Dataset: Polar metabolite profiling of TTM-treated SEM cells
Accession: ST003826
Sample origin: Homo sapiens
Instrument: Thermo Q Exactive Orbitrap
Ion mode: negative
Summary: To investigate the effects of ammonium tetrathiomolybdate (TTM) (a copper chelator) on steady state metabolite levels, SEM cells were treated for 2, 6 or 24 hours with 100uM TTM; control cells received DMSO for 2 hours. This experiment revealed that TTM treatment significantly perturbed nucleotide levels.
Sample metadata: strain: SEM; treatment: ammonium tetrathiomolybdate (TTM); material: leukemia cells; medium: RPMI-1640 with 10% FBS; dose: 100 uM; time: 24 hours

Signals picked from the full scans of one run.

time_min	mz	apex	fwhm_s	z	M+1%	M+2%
14.65	309.063	2.0e5	7	-	-	-
14.67	389.036	7.9e5	51	1	14	-
14.67	231.014	5.8e5	20	-	-	-
14.67	217.035	5.6e5	8	-	-	-
14.67	257.981	4.0e5	11	-	-	-
14.67	302.999	3.9e5	20	-	-	-
14.67	351.037	2.9e5	9	-	-	-
14.67	149.009	2.9e5	17	-	-	-
14.67	207.014	2.6e5	8	-	-	-
14.69	258.025	3.6e5	17	-	-	-
14.71	272.883	1.8e6	78	-	-	-
14.71	273.882	3.7e5	79	-	-	-
14.71	350.860	3.2e5	71	-	-	-
14.75	252.014	2.5e5	20	-	-	-
14.81	288.949	2.4e6	5	-	-	-
14.81	210.972	2.3e6	5	-	-	-
14.81	217.035	7.9e5	5	-	-	-
14.81	116.983	7.3e5	5	-	-	-
14.81	287.953	5.8e5	5	-	-	-
14.81	209.976	5.7e5	5	-	-	-
14.81	270.938	5.0e5	7	-	-	-
14.81	221.030	4.8e5	5	-	-	-
14.81	351.037	4.2e5	8	-	-	-
14.81	366.927	3.3e5	17	-	-	-
14.81	262.953	2.5e5	20	-	-	-
14.81	316.981	2.5e5	9	-	-	-
14.81	289.948	2.3e5	17	-	-	-
14.81	278.015	2.2e5	6	-	-	-
14.81	334.991	2.1e5	11	-	-	-
14.81	263.004	1.9e5	15	-	-	-
14.83	209.009	1.4e6	23	1	11	-
14.83	225.999	1.4e6	31	1	10	-
14.85	252.998	9.9e5	36	1	14	-
14.85	228.998	9.8e5	15	-	-	-
14.85	325.020	4.5e5	44	-	-	-
14.95	228.015	4.9e5	17	-	-	-
14.95	221.009	2.4e5	30	-	-	-
14.95	178.014	2.0e5	21	-	-	-
14.97	116.983	7.7e5	5	-	-	-
14.97	249.025	4.4e5	17	-	-	-
